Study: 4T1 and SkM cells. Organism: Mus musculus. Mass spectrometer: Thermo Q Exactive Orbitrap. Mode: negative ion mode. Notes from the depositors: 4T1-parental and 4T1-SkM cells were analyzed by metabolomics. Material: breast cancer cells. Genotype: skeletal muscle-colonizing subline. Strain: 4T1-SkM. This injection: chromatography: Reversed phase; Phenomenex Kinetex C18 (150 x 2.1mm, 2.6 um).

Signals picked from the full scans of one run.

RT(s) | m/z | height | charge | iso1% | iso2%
3 | 200.954 | 3.5e3 | - | - | -
3 | 196.885 | 3.0e3 | - | - | -
4 | 104.952 | 3.6e3 | - | - | -
4 | 162.030 | 3.6e3 | - | - | -
4 | 129.066 | 2.6e3 | - | - | -
4 | 198.051 | 2.4e3 | - | - | -
5 | 138.018 | 4.5e3 | - | - | -
5 | 180.925 | 3.9e3 | - | - | -
5 | 227.165 | 3.1e3 | - | - | -
5 | 136.990 | 2.6e3 | - | - | -
5 | 216.928 | 2.5e3 | - | - | -
6 | 96.976 | 1.7e4 | - | - | -
6 | 391.021 | 3.1e3 | - | - | -
6 | 184.097 | 2.8e3 | - | - | -
6 | 219.030 | 2.8e3 | - | - | -
6 | 91.029 | 7.9e4 | - | - | -
6 | 172.072 | 2.7e3 | - | - | -
7 | 235.100 | 3.7e3 | - | - | -
8 | 138.055 | 3.2e3 | - | - | -
8 | 198.931 | 2.9e3 | - | - | -
8 | 157.024 | 2.8e3 | - | - | -
8 | 201.113 | 2.5e3 | - | - | -
8 | 127.995 | 2.2e3 | - | - | -
8 | 83.032 | 3.9e3 | - | - | -
8 | 123.030 | 2.6e3 | - | - | -
8 | 101.979 | 2.3e3 | - | - | -
9 | 135.066 | 3.6e3 | - | - | -
9 | 86.006 | 3.3e3 | - | - | -
9 | 139.075 | 3.3e3 | - | - | -
9 | 134.071 | 3.1e3 | - | - | -
9 | 96.976 | 1.9e4 | - | - | -
9 | 123.044 | 3.1e3 | - | - | -
9 | 207.088 | 2.8e3 | - | - | -
9 | 357.155 | 2.6e3 | - | - | -
10 | 100.998 | 1.6e4 | - | - | -
10 | 111.038 | 3.2e3 | - | - | -
10 | 153.041 | 2.8e3 | - | - | -
10 | 155.056 | 2.7e3 | - | - | -
10 | 180.033 | 2.6e3 | - | - | -
10 | 209.004 | 2.5e3 | - | - | -
10 | 198.965 | 3.7e3 | - | - | -
11 | 129.016 | 3.6e3 | - | - | -
11 | 148.039 | 3.0e3 | - | - | -
11 | 196.885 | 2.3e3 | - | - | -
12 | 96.055 | 2.7e3 | - | - | -
13 | 91.029 | 7.6e4 | - | - | -
13 | 111.038 | 2.7e3 | - | - | -
13 | 184.097 | 2.7e3 | - | - | -
13 | 202.072 | 2.4e3 | - | - | -
13 | 129.018 | 4.0e3 | - | - | -
13 | 108.055 | 3.0e3 | - | - | -
13 | 203.057 | 2.6e3 | - | - | -
13 | 114.006 | 2.2e3 | - | - | -
14 | 121.030 | 5.8e3 | - | - | -
14 | 138.018 | 5.5e3 | - | - | -
14 | 145.061 | 2.4e3 | - | - | -
14 | 187.072 | 3.8e3 | - | - | -
14 | 122.966 | 3.2e3 | - | - | -
14 | 155.064 | 3.0e3 | - | - | -
14 | 211.133 | 3.0e3 | - | - | -
15 | 143.914 | 3.4e3 | - | - | -
15 | 174.051 | 3.3e3 | - | - | -
15 | 183.077 | 2.7e3 | - | - | -
15 | 130.956 | 2.7e3 | - | - | -
15 | 96.976 | 1.9e4 | - | - | -
15 | 150.066 | 1.6e4 | - | - | -
15 | 145.051 | 7.4e3 | - | - | -
15 | 133.024 | 3.7e3 | - | - | -
15 | 97.028 | 3.6e3 | - | - | -
15 | 107.037 | 3.2e3 | - | - | -
15 | 142.086 | 3.1e3 | - | - | -
15 | 186.938 | 2.8e3 | - | - | -
15 | 216.928 | 2.6e3 | - | - | -
16 | 208.105 | 3.5e3 | - | - | -
16 | 269.212 | 2.9e3 | - | - | -
16 | 157.005 | 2.9e3 | - | - | -
16 | 195.051 | 2.8e3 | - | - | -
16 | 197.067 | 2.7e3 | - | - | -
17 | 164.963 | 3.7e3 | - | - | -
17 | 141.049 | 3.0e3 | - | - | -
17 | 208.072 | 2.9e3 | - | - | -
17 | 172.141 | 3.3e3 | - | - | -
18 | 96.976 | 1.7e4 | - | - | -
18 | 130.013 | 3.6e3 | - | - | -
18 | 199.047 | 2.9e3 | - | - | -
18 | 174.051 | 2.5e3 | - | - | -
18 | 153.055 | 3.7e3 | - | - | -
18 | 155.065 | 3.4e3 | - | - | -
18 | 198.965 | 2.9e3 | - | - | -
18 | 110.974 | 2.7e3 | - | - | -
19 | 72.992 | 3.8e4 | - | - | -
19 | 252.103 | 2.9e3 | - | - | -
19 | 98.972 | 3.3e3 | - | - | -
19 | 68.994 | 3.1e3 | - | - | -
19 | 180.077 | 2.8e3 | - | - | -
19 | 160.060 | 2.7e3 | - | - | -
19 | 204.903 | 2.7e3 | - | - | -
20 | 91.029 | 6.8e4 | - | - | -
20 | 212.979 | 3.2e3 | - | - | -
20 | 123.030 | 2.8e3 | - | - | -
20 | 166.050 | 2.3e3 | - | - | -
20 | 153.021 | 3.4e3 | - | - | -
20 | 109.014 | 2.9e3 | - | - | -
20 | 157.068 | 2.6e3 | - | - | -
21 | 165.077 | 2.4e3 | - | - | -
21 | 162.030 | 2.6e3 | - | - | -
21 | 135.038 | 2.5e3 | - | - | -
21 | 164.034 | 2.5e3 | - | - | -
22 | 154.974 | 4.0e3 | - | - | -
22 | 156.077 | 2.3e3 | - | - | -
23 | 96.976 | 1.7e4 | - | - | -
23 | 121.030 | 6.6e3 | - | - | -
23 | 104.006 | 2.5e3 | - | - | -
24 | 153.041 | 2.8e3 | - | - | -
24 | 239.871 | 3.5e3 | - | - | -
24 | 183.077 | 3.5e3 | - | - | -
24 | 180.033 | 2.5e3 | - | - | -
25 | 220.960 | 3.5e3 | - | - | -
25 | 116.042 | 3.4e3 | - | - | -
25 | 110.969 | 3.3e3 | - | - | -
25 | 100.998 | 1.2e4 | - | - | -
25 | 136.898 | 3.5e3 | - | - | -
25 | 142.989 | 3.2e3 | - | - | -
25 | 180.951 | 2.5e3 | - | - | -
25 | 269.982 | 2.0e3 | - | - | -
26 | 211.133 | 3.0e3 | - | - | -
26 | 145.051 | 5.9e3 | - | - | -
26 | 76.957 | 2.9e3 | - | - | -
26 | 168.102 | 2.9e3 | - | - | -
26 | 157.005 | 2.1e3 | - | - | -
27 | 91.029 | 7.4e4 | - | - | -
27 | 126.018 | 7.5e3 | - | - | -
27 | 116.024 | 3.4e3 | - | - | -
27 | 104.952 | 2.8e3 | - | - | -
27 | 70.011 | 2.6e3 | - | - | -
27 | 145.061 | 2.4e3 | - | - | -
27 | 72.992 | 3.8e4 | - | - | -
27 | 235.973 | 3.7e3 | - | - | -
27 | 130.013 | 3.2e3 | - | - | -
27 | 153.021 | 3.2e3 | - | - | -
27 | 179.071 | 2.7e3 | - | - | -
27 | 138.055 | 2.2e3 | - | - | -
28 | 138.018 | 5.3e3 | - | - | -
28 | 83.032 | 4.4e3 | - | - | -
28 | 157.920 | 3.2e3 | - | - | -
28 | 96.976 | 1.8e4 | - | - | -
28 | 145.051 | 5.9e3 | - | - | -
28 | 192.077 | 2.7e3 | - | - | -
28 | 160.035 | 2.5e3 | - | - | -
29 | 134.024 | 3.1e3 | - | - | -
30 | 211.133 | 2.3e3 | - | - | -
30 | 114.006 | 2.3e3 | - | - | -
30 | 161.011 | 3.0e3 | - | - | -
30 | 221.957 | 2.9e3 | - | - | -
30 | 134.071 | 2.5e3 | - | - | -
31 | 96.959 | 8.3e4 | - | - | -
31 | 98.954 | 5.2e3 | - | - | -
31 | 234.975 | 3.8e3 | - | - | -
31 | 565.048 | 3.7e4 | - | - | -
31 | 606.075 | 3.0e4 | - | - | -
31 | 402.995 | 2.7e4 | - | - | -
31 | 305.069 | 1.3e4 | - | - | -
31 | 426.022 | 1.1e4 | - | - | -
31 | 269.212 | 2.8e3 | - | - | -
32 | 216.853 | 7.5e4 | - | - | -
32 | 302.533 | 2.8e4 | - | - | -
32 | 482.961 | 2.2e4 | - | - | -
32 | 214.939 | 1.6e4 | - | - | -
32 | 481.977 | 1.2e4 | - | - | -
32 | 118.950 | 2.2e4 | - | - | -
32 | 238.910 | 1.9e4 | - | - | -
33 | 178.972 | 6.6e4 | - | - | -
33 | 336.887 | 4.7e4 | - | - | -
33 | 188.980 | 2.4e4 | - | - | -
33 | 175.946 | 1.9e4 | - | - | -
33 | 428.736 | 1.5e4 | - | - | -
33 | 322.044 | 1.4e4 | - | - | -
33 | 145.013 | 9.8e3 | - | - | -
33 | 194.900 | 8.4e4 | - | - | -
33 | 294.872 | 5.4e4 | - | - | -
33 | 330.879 | 3.0e4 | - | - | -
33 | 532.841 | 2.9e4 | - | - | -
33 | 178.883 | 2.8e4 | - | - | -
33 | 630.818 | 2.7e4 | - | - | -
33 | 316.909 | 1.8e4 | - | - | -
33 | 93.008 | 1.6e4 | - | - | -
34 | 230.991 | 2.8e4 | - | - | -
34 | 138.889 | 2.5e4 | - | - | -
34 | 137.891 | 9.1e4 | - | - | -
34 | 103.002 | 6.9e4 | - | - | -
34 | 275.017 | 5.6e4 | - | - | -
34 | 198.892 | 4.9e4 | - | - | -
34 | 130.956 | 3.9e4 | - | - | -
34 | 827.865 | 3.2e4 | - | - | -
34 | 436.965 | 2.9e4 | - | - | -
34 | 496.863 | 4.4e4 | - | - | -
34 | 115.002 | 3.5e4 | - | - | -
34 | 180.899 | 3.5e4 | - | - | -
34 | 165.006 | 3.1e4 | - | - | -
35 | 96.994 | 9.5e4 | - | - | -
35 | 414.846 | 8.9e4 | - | - | -
35 | 338.989 | 6.9e4 | - | - | -
35 | 260.026 | 5.2e4 | - | - | -
35 | 195.020 | 3.2e4 | - | - | -
35 | 729.889 | 2.8e4 | - | - | -
35 | 175.035 | 2.5e4 | - | - | -
35 | 98.965 | 9.9e4 | - | - | -
35 | 156.990 | 7.3e4 | - | - | -
35 | 140.975 | 5.3e4 | - | - | -
35 | 432.856 | 4.1e4 | - | - | -
35 | 184.001 | 2.7e4 | - | - | -
36 | 364.944 | 6.0e4 | - | - | -
36 | 96.008 | 5.3e4 | - | - | -
36 | 380.940 | 4.2e4 | - | - | -
36 | 123.019 | 4.1e4 | - | - | -
36 | 241.011 | 3.1e4 | - | - | -
36 | 132.997 | 2.7e4 | - | - | -
36 | 88.003 | 8.5e4 | - | - | -
36 | 172.028 | 5.7e4 | - | - | -
36 | 161.011 | 5.7e4 | - | - | -
36 | 807.346 | 3.2e4 | - | - | -
36 | 454.976 | 9.6e4 | - | - | -
36 | 424.966 | 8.9e4 | - | - | -
36 | 131.001 | 6.1e4 | - | - | -
36 | 718.560 | 2.6e4 | - | - | -
36 | 289.033 | 2.6e4 | - | - | -
37 | 100.003 | 1.0e5 | - | - | -
37 | 693.344 | 7.8e4 | - | - | -
37 | 171.005 | 7.7e4 | - | - | -
37 | 938.286 | 6.8e4 | - | - | -
37 | 537.745 | 6.1e4 | - | - | -
37 | 402.011 | 5.5e4 | - | - | -
37 | 552.953 | 4.2e4 | - | - | -
37 | 264.952 | 3.7e4 | - | - | -
37 | 330.879 | 3.6e4 | - | - | -
37 | 929.861 | 2.8e4 | - | - | -
37 | 141.029 | 8.7e4 | - | - | -
37 | 152.045 | 7.3e4 | - | - | -
37 | 769.919 | 6.6e4 | - | - | -
37 | 784.812 | 6.3e4 | - | - | -
37 | 905.322 | 5.2e4 | - | - | -
37 | 149.011 | 5.1e4 | - | - | -
37 | 118.898 | 4.9e4 | - | - | -
37 | 236.902 | 3.5e4 | - | - | -
37 | 308.099 | 3.4e4 | - | - | -
37 | 718.535 | 3.3e4 | - | - | -
37 | 160.928 | 3.3e4 | - | - | -
37 | 228.064 | 9.2e4 | - | - | -
37 | 686.835 | 9.2e4 | - | - | -
37 | 138.030 | 3.4e4 | - | - | -
39 | 601.584 | 1.0e5 | - | - | -
39 | 522.631 | 1.0e5 | - | - | -
39 | 720.498 | 9.9e4 | - | - | -
39 | 456.687 | 9.7e4 | - | - | -
39 | 508.624 | 9.7e4 | - | - | -
39 | 760.491 | 9.6e4 | - | - | -
39 | 396.731 | 9.5e4 | - | - | -
39 | 425.711 | 8.5e4 | - | - | -
39 | 385.755 | 8.2e4 | - | - | -
40 | 594.625 | 1.0e5 | - | - | -
40 | 473.653 | 1.0e5 | - | - | -
40 | 574.615 | 1.0e5 | - | - | -
40 | 458.697 | 1.0e5 | - | - | -
40 | 356.777 | 1.0e5 | - | - | -
40 | 478.708 | 1.0e5 | - | - | -
40 | 600.590 | 1.0e5 | - | - | -
40 | 404.686 | 9.9e4 | - | - | -
40 | 468.719 | 9.9e4 | - | - | -
40 | 396.791 | 9.6e4 | - | - | -
40 | 584.641 | 9.3e4 | - | - | -
40 | 594.666 | 9.3e4 | - | - | -
40 | 342.827 | 9.3e4 | - | - | -
40 | 638.608 | 9.0e4 | - | - | -
40 | 413.736 | 8.9e4 | - | - | -
40 | 548.641 | 8.9e4 | - | - | -
40 | 700.536 | 8.8e4 | - | - | -
40 | 525.635 | 8.6e4 | - | - | -
40 | 698.563 | 8.4e4 | - | - | -
40 | 636.610 | 8.3e4 | - | - | -
40 | 472.656 | 8.2e4 | - | - | -
40 | 360.794 | 7.7e4 | - | - | -
40 | 641.548 | 7.6e4 | - | - | -
40 | 467.678 | 7.5e4 | - | - | -
40 | 224.865 | 7.3e4 | - | - | -
40 | 586.684 | 6.8e4 | - | - | -
40 | 790.430 | 6.7e4 | - | - | -
40 | 369.750 | 6.7e4 | - | - | -
40 | 552.683 | 6.5e4 | - | - | -
40 | 534.712 | 1.0e5 | - | - | -
40 | 538.685 | 9.6e4 | - | - | -
40 | 181.965 | 9.5e4 | - | - | -
40 | 176.909 | 9.5e4 | - | - | -
40 | 176.927 | 9.1e4 | - | - | -
40 | 640.605 | 8.9e4 | - | - | -
40 | 420.789 | 8.6e4 | - | - | -
40 | 418.752 | 7.5e4 | - | - | -
40 | 528.725 | 1.0e5 | - | - | -
40 | 426.823 | 9.3e4 | - | - | -
40 | 544.739 | 9.2e4 | - | - | -
40 | 111.019 | 9.2e4 | - | - | -
40 | 486.761 | 8.6e4 | - | - | -
40 | 348.862 | 7.3e4 | - | - | -
40 | 74.960 | 6.5e4 | - | - | -
40 | 103.951 | 5.6e4 | - | - | -
41 | 394.906 | 1.0e5 | - | - | -
41 | 460.897 | 9.2e4 | - | - | -
41 | 314.862 | 9.2e4 | - | - | -
41 | 622.756 | 8.8e4 | - | - | -
41 | 118.050 | 8.2e4 | - | - | -
41 | 498.787 | 7.7e4 | - | - | -
41 | 380.853 | 7.1e4 | - | - | -
41 | 528.884 | 7.0e4 | - | - | -
41 | 620.760 | 6.5e4 | - | - | -
41 | 140.985 | 4.7e4 | - | - | -
41 | 640.816 | 6.3e4 | - | - | -
41 | 642.812 | 5.1e4 | - | - | -
41 | 130.061 | 3.8e4 | - | - | -
41 | 278.924 | 3.2e4 | - | - | -
41 | 698.776 | 3.2e4 | - | - | -
41 | 574.784 | 2.6e4 | - | - | -
41 | 462.876 | 2.2e4 | - | - | -
42 | 416.954 | 6.0e4 | - | - | -
42 | 84.950 | 5.5e4 | - | - | -
42 | 88.039 | 5.1e4 | - | - | -
42 | 154.061 | 5.0e4 | - | - | -
42 | 710.800 | 4.1e4 | - | - | -
42 | 596.788 | 4.1e4 | - | - | -
42 | 142.019 | 4.0e4 | - | - | -
42 | 268.921 | 2.2e4 | - | - | -
42 | 198.049 | 4.6e4 | - | - | -
42 | 694.788 | 4.4e4 | - | - | -
42 | 472.884 | 8.4e4 | - | - | -
42 | 584.854 | 8.4e4 | - | - | -
42 | 404.935 | 8.3e4 | - | - | -
42 | 638.825 | 7.5e4 | - | - | -
42 | 628.796 | 7.4e4 | - | - | -
42 | 472.922 | 7.3e4 | - | - | -
42 | 552.929 | 7.1e4 | - | - | -
42 | 718.832 | 7.0e4 | - | - | -
42 | 404.897 | 7.0e4 | - | - | -
42 | 540.910 | 6.1e4 | - | - | -
42 | 288.953 | 5.3e4 | - | - | -
42 | 596.872 | 5.2e4 | - | - | -
42 | 484.941 | 5.2e4 | - | - | -
42 | 664.859 | 5.2e4 | - | - | -
42 | 620.916 | 5.0e4 | - | - | -
42 | 516.827 | 4.9e4 | - | - | -
42 | 606.818 | 4.7e4 | - | - | -
42 | 732.849 | 4.4e4 | - | - | -
42 | 696.785 | 4.4e4 | - | - | -
42 | 525.901 | 4.3e4 | - | - | -
42 | 674.805 | 3.8e4 | - | - | -
42 | 708.805 | 3.6e4 | - | - | -
42 | 260.976 | 3.5e4 | - | - | -
42 | 486.900 | 3.5e4 | - | - | -
42 | 598.830 | 3.5e4 | - | - | -
42 | 598.870 | 3.4e4 | - | - | -
42 | 72.008 | 3.1e4 | - | - | -
42 | 200.954 | 3.0e4 | - | - | -
42 | 338.906 | 3.0e4 | - | - | -
42 | 530.863 | 2.9e4 | - | - | -
42 | 676.886 | 2.1e4 | - | - | -
43 | 300.932 | 9.0e4 | - | - | -
43 | 404.917 | 6.7e4 | - | - | -
43 | 652.842 | 6.3e4 | - | - | -
43 | 360.953 | 5.9e4 | - | - | -
43 | 706.813 | 5.6e4 | - | - | -
43 | 616.847 | 5.3e4 | - | - | -
43 | 472.905 | 5.2e4 | - | - | -
43 | 608.899 | 4.4e4 | - | - | -
43 | 170.990 | 4.2e4 | - | - | -
43 | 720.829 | 4.1e4 | - | - | -
43 | 220.965 | 3.5e4 | - | - | -
43 | 314.948 | 3.1e4 | - | - | -
43 | 440.998 | 3.1e4 | - | - | -
43 | 368.872 | 3.0e4 | - | - | -
43 | 762.852 | 3.0e4 | - | - | -
43 | 688.903 | 3.0e4 | - | - | -
43 | 742.792 | 3.0e4 | - | - | -
43 | 474.881 | 2.8e4 | - | - | -
43 | 734.803 | 2.7e4 | - | - | -
43 | 666.818 | 2.7e4 | - | - | -
43 | 668.816 | 2.6e4 | - | - | -
43 | 406.893 | 2.6e4 | - | - | -
43 | 776.789 | 2.6e4 | - | - | -
43 | 450.857 | 2.3e4 | - | - | -
43 | 69.008 | 8.8e4 | - | - | -
43 | 113.980 | 8.4e4 | - | - | -
43 | 223.020 | 4.5e4 | - | - | -
43 | 786.820 | 3.8e4 | - | - | -
43 | 810.863 | 3.1e4 | - | - | -
43 | 554.887 | 3.0e4 | - | - | -
43 | 687.856 | 2.9e4 | - | - | -
43 | 373.011 | 2.6e4 | - | - | -
43 | 888.796 | 2.4e4 | - | - | -
43 | 129.091 | 2.3e4 | - | - | -
43 | 171.001 | 2.3e4 | - | - | -
43 | 674.889 | 1.0e5 | - | - | -
43 | 278.950 | 9.5e4 | - | - | -
43 | 742.877 | 8.7e4 | - | - | -
